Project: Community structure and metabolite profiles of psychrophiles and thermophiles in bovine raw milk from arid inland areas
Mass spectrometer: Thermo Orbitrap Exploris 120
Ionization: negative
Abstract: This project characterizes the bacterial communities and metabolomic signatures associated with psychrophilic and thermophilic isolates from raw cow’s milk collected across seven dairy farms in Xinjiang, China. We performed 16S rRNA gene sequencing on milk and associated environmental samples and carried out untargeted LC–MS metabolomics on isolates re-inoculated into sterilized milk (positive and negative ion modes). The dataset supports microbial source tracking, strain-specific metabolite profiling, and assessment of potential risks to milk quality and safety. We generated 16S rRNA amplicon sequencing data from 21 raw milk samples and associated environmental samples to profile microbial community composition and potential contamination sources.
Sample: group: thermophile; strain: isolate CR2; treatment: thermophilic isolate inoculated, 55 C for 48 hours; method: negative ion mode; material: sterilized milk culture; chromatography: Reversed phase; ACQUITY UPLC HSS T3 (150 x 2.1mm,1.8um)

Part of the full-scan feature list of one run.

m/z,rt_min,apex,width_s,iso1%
246.9924,0.69,1.9e4,2,-
262.9873,0.70,6.1e4,2,-
462.1030,0.70,4.0e4,3,-
288.9502,0.70,2.7e4,6,-
333.0603,0.70,2.2e4,2,-
103.0040,0.70,2.2e4,5,-
299.0813,0.70,9.5e4,2,-
213.8801,0.71,2.7e5,1,-
177.9035,0.71,1.4e5,2,-
215.8772,0.71,1.1e5,1,-
393.0501,0.71,6.2e4,1,-
396.9137,0.71,6.0e4,5,-
214.8804,0.71,5.4e4,1,-
393.9142,0.71,4.9e4,6,-
394.9127,0.71,4.4e4,5,-
355.8987,0.71,3.7e4,1,-
356.8964,0.71,3.1e4,1,-
390.9151,0.71,3.0e4,5,-
411.9249,0.71,2.4e4,6,-
408.9260,0.71,2.4e4,5,-
392.9132,0.71,2.2e4,5,-
333.9739,0.71,1.9e4,1,-
410.9238,0.71,1.8e4,2,-
503.1296,0.72,2.7e5,2,16
421.0665,0.72,2.7e5,2,11
167.8347,0.72,2.6e5,1,-
252.9421,0.72,2.4e5,2,-
259.0134,0.72,2.3e5,2,-
177.0408,0.72,2.1e5,1,-
238.0838,0.72,2.1e5,1,-
153.8689,0.72,2.1e5,4,-
230.8017,0.72,2.0e5,2,-
193.0358,0.72,1.8e5,2,-
447.0921,0.72,1.7e5,1,-
231.8033,0.72,1.6e5,1,-
232.8020,0.72,1.6e5,2,-
228.8042,0.72,1.5e5,1,-
464.1782,0.72,1.5e5,1,17
212.1045,0.72,1.4e5,1,-
233.0130,0.72,1.4e5,1,-
233.8003,0.72,1.3e5,1,-
155.8660,0.72,1.3e5,4,-
265.0935,0.72,1.2e5,1,-
443.1414,0.72,1.2e5,1,-
337.0785,0.72,1.2e5,1,-
293.0190,0.72,1.2e5,1,-
276.9322,0.72,1.2e5,2,-
187.0980,0.72,1.2e5,1,-
295.8871,0.72,1.1e5,1,-
254.9390,0.72,1.1e5,1,-
215.0331,0.72,1.1e5,1,-
171.0303,0.72,1.1e5,1,-
197.0226,0.72,1.1e5,1,-
329.9233,0.72,1.1e5,1,-
335.0547,0.72,1.1e5,1,-
237.0621,0.72,1.0e5,2,-
300.9996,0.72,1.0e5,1,15
149.0459,0.72,9.8e4,1,-
153.0197,0.72,9.4e4,1,-
144.8700,0.72,9.2e4,2,-
301.0701,0.72,9.1e4,1,-
251.0778,0.72,9.0e4,1,-
302.1252,0.72,8.9e4,3,-
146.0462,0.72,8.6e4,2,-
133.0146,0.72,7.7e4,1,-
354.9124,0.72,7.6e4,1,-
334.9009,0.72,7.6e4,1,-
197.9583,0.72,7.4e4,2,-
365.0287,0.72,6.8e4,1,-
356.9151,0.72,6.7e4,1,-
234.9313,0.72,6.6e4,2,-
147.0303,0.72,6.5e4,2,-
297.8868,0.72,6.5e4,1,-
333.9031,0.72,6.3e4,1,-
236.0781,0.72,6.1e4,1,-
358.8979,0.72,5.9e4,1,-
175.0251,0.72,5.9e4,1,-
251.9458,0.72,5.9e4,2,-
449.0890,0.72,5.8e4,1,-
351.9133,0.72,5.6e4,1,-
352.9116,0.72,5.5e4,1,-
239.0041,0.72,5.5e4,2,-
311.8568,0.72,5.4e4,1,-
511.1792,0.72,5.4e4,1,-
212.8836,0.72,5.3e4,1,-
258.9217,0.72,5.2e4,2,-
105.0197,0.72,5.1e4,1,-
216.9652,0.72,5.0e4,2,-
277.0602,0.72,4.5e4,1,-
308.8556,0.72,4.3e4,1,-
174.8399,0.72,4.3e4,1,-
170.8292,0.72,4.2e4,1,-
132.0306,0.72,4.1e4,2,-
155.0024,0.72,4.0e4,3,-
314.8584,0.72,3.9e4,1,-
441.1259,0.72,3.8e4,1,-
295.0159,0.72,3.8e4,1,-
187.0251,0.72,3.6e4,1,-
161.8426,0.72,3.6e4,1,-
332.9022,0.72,3.6e4,1,-
163.0616,0.72,3.5e4,1,-
470.1526,0.72,3.4e4,2,-
411.1150,0.72,3.4e4,2,-
355.0890,0.72,3.3e4,2,-
383.1202,0.72,3.3e4,2,-
173.0822,0.72,3.2e4,4,-
189.0407,0.72,3.0e4,2,-
174.0417,0.72,3.0e4,1,-
170.0179,0.72,2.9e4,1,-
144.0306,0.72,2.9e4,3,-
500.1554,0.72,2.9e4,1,-
148.8641,0.72,2.9e4,2,-
297.0834,0.72,2.9e4,2,-
484.1682,0.72,2.8e4,1,-
208.0549,0.72,2.6e4,3,-
275.9358,0.72,2.5e4,2,-
173.0096,0.72,2.2e4,8,-
138.0200,0.72,2.1e4,1,-
205.0722,0.72,2.0e4,3,-
380.9064,0.72,2.0e4,3,-
172.0983,0.72,1.8e4,2,-
157.0146,0.72,1.7e4,1,-
174.8613,0.72,3.0e5,3,-
195.0514,0.72,2.4e5,2,-
130.8896,0.72,2.1e5,2,10
336.8998,0.72,1.7e5,2,-
236.7994,0.72,1.6e5,1,-
182.8569,0.72,1.6e5,3,-
234.8026,0.72,1.5e5,2,-
298.8869,0.72,1.2e5,1,-
165.0408,0.72,1.2e5,2,-
296.8857,0.72,1.1e5,1,-
312.8568,0.72,1.0e5,1,-
294.8864,0.72,8.5e4,1,-
310.8554,0.72,7.7e4,2,-
292.8894,0.72,7.6e4,1,-
146.8671,0.72,7.3e4,2,-
235.8008,0.72,7.3e4,2,-
306.8577,0.72,7.2e4,1,-
241.0124,0.72,7.0e4,2,-
246.8461,0.72,6.4e4,1,-
250.8439,0.72,6.4e4,1,-
238.8028,0.72,6.1e4,1,-
249.8454,0.72,5.8e4,3,-
309.8565,0.72,5.7e4,2,-
154.8693,0.72,5.5e4,3,-
185.0224,0.72,5.2e4,3,-
311.9127,0.72,5.2e4,3,-
300.8885,0.72,5.1e4,2,-
335.9027,0.72,5.1e4,3,-
248.8441,0.72,4.9e4,1,-
243.0186,0.72,4.2e4,3,-
253.9422,0.72,4.0e4,2,-
236.9283,0.72,3.6e4,2,-
199.9543,0.72,3.5e4,2,-
187.1092,0.72,2.7e4,3,-
157.8632,0.72,2.5e4,1,-
273.0387,0.72,2.4e4,2,-
277.9320,0.72,2.4e4,2,-
357.1044,0.72,2.2e4,2,-
156.8955,0.72,1.8e4,3,-
174.9538,0.73,2.9e5,1,-
232.9252,0.73,2.8e5,2,-
178.8594,0.73,2.8e5,3,-
128.8925,0.73,1.9e5,2,12
366.8860,0.73,1.9e5,2,20
179.8612,0.73,1.6e5,3,-
364.8898,0.73,1.3e5,2,-
211.9309,0.73,1.2e5,1,-
312.8984,0.73,1.1e5,1,-
289.9081,0.73,1.1e5,2,-
287.9120,0.73,1.1e5,2,-
270.8982,0.73,8.5e4,2,-
292.9014,0.73,7.1e4,1,-
184.8589,0.73,6.7e4,3,-
314.8943,0.73,6.4e4,1,-
338.8948,0.73,6.2e4,1,-
291.9044,0.73,5.9e4,1,-
180.8562,0.73,5.8e4,3,-
235.9205,0.73,4.8e4,1,-
337.8984,0.73,4.8e4,2,-
214.9237,0.73,4.7e4,1,-
348.8755,0.73,4.6e4,1,-
233.9247,0.73,4.2e4,2,-
213.9271,0.73,3.9e4,1,-
238.9130,0.73,3.9e4,2,-
175.9536,0.73,3.6e4,1,-
396.8656,0.73,3.4e4,1,-
254.9272,0.73,2.6e4,1,-
200.9513,0.73,2.4e4,3,-
138.9212,0.73,1.8e4,1,-
312.9091,0.73,2.1e5,2,29
176.8592,0.73,2.1e5,3,-
176.9496,0.73,1.5e5,1,-
236.9168,0.73,1.4e5,1,-
171.9473,0.73,6.4e4,3,-
181.8575,0.73,6.0e4,3,-
315.9050,0.73,3.6e4,1,-
695.3345,0.73,2.9e4,1,-
272.8941,0.73,2.8e4,1,-
156.9434,0.73,2.5e4,1,-
100.9339,0.74,9.0e4,2,-
246.8826,0.74,4.7e4,2,-
144.9238,0.74,3.7e4,1,-
836.0107,0.74,3.6e4,1,-
278.9296,0.74,3.6e4,2,-
140.9762,0.74,3.5e4,2,-
142.9732,0.74,3.3e4,2,-
837.3433,0.74,3.1e4,1,-
251.8818,0.74,3.1e4,1,-
132.9238,0.74,2.9e4,1,-
254.8840,0.74,2.7e4,1,-
854.7428,0.74,2.0e4,2,-
692.1878,0.74,2.1e5,2,49
252.8816,0.74,6.4e4,2,-
250.8803,0.74,5.5e4,1,-
249.8817,0.74,4.7e4,2,-
248.8805,0.74,3.9e4,2,-
174.9473,0.74,3.9e4,2,-
195.9766,0.74,2.8e4,2,-
304.9466,0.74,2.0e4,1,-
124.9917,0.74,1.7e4,1,-
611.1613,0.75,2.9e5,2,42
530.1345,0.75,2.6e5,1,43
155.9115,0.75,2.6e5,1,15
612.1607,0.75,2.5e5,2,42
531.1336,0.75,2.0e5,2,32
693.1875,0.75,1.5e5,2,54
773.2144,0.75,1.4e5,2,71
235.9541,0.75,1.1e5,1,-
321.0836,0.75,7.3e4,3,-
160.8423,0.75,6.2e4,4,-
159.9057,0.75,5.6e4,1,-
179.8567,0.75,4.1e4,3,-
147.0666,0.75,3.9e4,3,-
103.0404,0.75,1.5e5,3,-
170.9973,0.75,1.4e5,2,-
313.9316,0.75,1.1e5,1,-
186.9251,0.75,7.6e4,2,-
260.8207,0.75,5.6e4,1,-
152.8724,0.75,5.2e4,2,-
855.2410,0.75,3.5e4,2,-
855.7429,0.75,1.8e4,2,-
292.1045,0.76,2.9e5,2,11
193.8547,0.76,1.7e5,2,-
146.9663,0.76,1.7e5,2,-
309.1198,0.76,1.4e5,2,-
261.8220,0.76,1.2e5,2,-
393.0812,0.76,1.1e5,4,-
259.8208,0.76,1.1e5,1,-
263.8175,0.76,8.7e4,1,-
599.1526,0.76,7.9e4,1,-
258.8224,0.76,7.9e4,2,-
204.0883,0.76,6.1e4,2,-
173.0568,0.76,5.9e4,2,-
140.9865,0.76,5.7e4,4,-
142.0512,0.76,5.6e4,2,-
187.0728,0.76,4.9e4,4,-
348.9142,0.76,4.7e4,1,-
353.9131,0.76,3.3e4,2,-
320.0380,0.76,2.7e5,1,-
218.8769,0.76,2.6e5,2,-
188.0568,0.76,1.3e5,2,-
111.0202,0.76,1.2e5,3,-
355.0999,0.76,1.2e5,2,-
421.0360,0.76,1.0e5,2,-
423.0336,0.76,9.2e4,2,-
110.9744,0.76,9.0e4,3,-
220.8731,0.76,8.9e4,2,-
323.0990,0.76,8.1e4,5,-
202.0724,0.76,8.1e4,4,-
321.0068,0.76,7.0e4,1,-
190.8597,0.76,6.3e4,2,-
192.8567,0.76,6.1e4,2,-
420.1002,0.76,5.9e4,1,-
165.0196,0.76,5.7e4,2,-
191.0201,0.76,5.2e4,6,-
271.0578,0.76,5.2e4,2,-
212.9437,0.76,5.0e4,1,-
158.0462,0.76,3.9e4,2,-
124.0407,0.76,3.5e4,10,-
172.8429,0.76,3.3e4,1,-
392.0477,0.76,3.3e4,1,-
150.8899,0.76,3.2e4,2,-
308.0817,0.76,3.0e4,2,-
137.8921,0.77,2.5e5,3,-
890.2650,0.77,2.3e5,2,27
145.0509,0.77,1.7e5,4,-
247.8929,0.77,1.7e5,2,-
238.0839,0.77,1.5e5,2,-
483.1033,0.77,1.4e5,1,-
212.1043,0.77,1.4e5,2,-
161.9140,0.77,1.3e5,3,-
213.9510,0.77,7.9e4,1,-
783.2429,0.77,6.8e4,2,-
201.8024,0.77,6.6e4,2,-
513.1143,0.77,5.7e4,2,-
277.0237,0.77,4.7e4,2,-
491.1378,0.77,4.5e4,2,-
198.0888,0.77,3.3e4,2,-
381.2075,0.77,3.2e4,3,-
199.8054,0.77,2.0e5,2,-
827.2683,0.77,1.5e5,3,49
615.1465,0.77,1.3e5,2,-
746.2231,0.77,1.1e5,2,-
679.2131,0.77,1.1e5,2,-
793.2402,0.77,8.9e4,2,-
231.0989,0.77,7.9e4,3,-
217.0833,0.77,7.6e4,2,-
621.1897,0.77,7.1e4,2,51
598.6893,0.77,4.9e4,2,-
989.3230,0.78,6.2e4,3,-
423.0607,0.78,4.6e4,4,-
243.0185,0.78,4.0e4,2,-
477.0116,0.78,2.5e5,2,-
665.2158,0.78,2.4e5,3,26
464.1181,0.78,6.8e4,4,-
221.0669,0.79,1.3e5,3,-
415.1462,0.79,1.2e5,3,-
138.8903,0.79,7.7e4,3,-
157.0621,0.79,7.7e4,3,-
403.1100,0.79,5.6e4,2,-
479.1087,0.79,4.6e4,1,-
255.8225,0.79,2.1e5,2,-
275.0545,0.79,1.8e5,3,-
257.8196,0.79,1.5e5,3,-
474.1472,0.79,1.2e5,2,-
499.0807,0.79,1.1e5,1,-
259.8165,0.79,7.7e4,2,-
379.0515,0.79,6.4e4,2,-
172.0618,0.79,6.1e4,5,-
133.0510,0.79,5.5e4,3,-
469.0220,0.80,2.6e5,2,-
431.1048,0.80,1.9e5,4,-
312.0941,0.80,1.5e5,2,-
527.1299,0.80,1.1e5,2,-
418.1130,0.80,8.9e4,2,-
313.1144,0.80,4.2e4,2,-
291.0396,0.80,2.8e5,2,-
156.9637,0.80,2.5e5,2,-
266.0884,0.80,1.5e5,3,-
441.0347,0.80,1.3e5,2,-
349.0911,0.80,1.1e5,3,-
293.0365,0.80,9.7e4,1,-
130.0876,0.80,8.9e4,8,-
621.0997,0.80,5.8e4,2,-
361.0915,0.80,5.8e4,2,-
367.0461,0.80,5.0e4,1,-
116.0356,0.80,3.6e4,4,-
484.9997,0.81,2.7e5,2,-
185.0128,0.81,2.6e5,2,-
484.0002,0.81,2.6e5,2,-
597.1806,0.81,2.4e5,2,33
209.0670,0.81,1.8e5,4,-
397.1163,0.81,1.6e5,3,-
125.0246,0.81,1.4e5,2,-
341.8949,0.81,1.2e5,1,-
319.0806,0.81,1.2e5,2,-
354.9877,0.81,1.1e5,2,-
375.0707,0.81,1.1e5,3,-
305.9186,0.81,1.1e5,2,-
304.0622,0.81,9.7e4,3,-
836.2816,0.81,9.3e4,1,-
845.2794,0.81,9.1e4,2,-
261.9790,0.81,8.6e4,2,-
151.0615,0.81,7.6e4,3,-
339.0937,0.81,7.5e4,5,-
242.9608,0.81,7.5e4,2,-
227.0775,0.81,6.1e4,2,-
488.1625,0.81,4.8e4,3,-
305.0650,0.81,2.8e5,2,-
233.0252,0.81,2.6e5,2,-
435.1263,0.81,2.2e5,2,-
347.0754,0.81,2.2e5,2,-
481.0014,0.81,2.2e5,2,-
486.0010,0.81,2.1e5,1,-
709.2237,0.81,1.9e5,2,-
529.1594,0.81,1.7e5,2,-
369.1227,0.81,1.7e5,3,-
303.9215,0.81,1.7e5,2,-
339.8979,0.81,1.5e5,2,-
306.9692,0.81,1.4e5,2,-
482.9996,0.81,1.3e5,2,-
383.1006,0.81,1.0e5,2,-
195.0514,0.81,1.0e5,3,-
441.1430,0.81,9.6e4,2,-
509.1998,0.81,9.4e4,2,-
307.0620,0.81,9.3e4,2,-
439.0868,0.81,8.1e4,2,-
357.1042,0.81,8.0e4,2,-
274.0941,0.81,6.5e4,1,-
125.0357,0.81,6.0e4,2,-
297.0837,0.81,5.7e4,2,-
117.9289,0.81,5.6e4,3,-
396.1200,0.81,5.4e4,3,-
232.0466,0.81,5.4e4,4,-
519.1567,0.81,4.3e4,3,-
297.1196,0.81,4.0e4,3,-
201.0174,0.82,1.9e5,2,-
258.0566,0.82,1.6e5,2,-
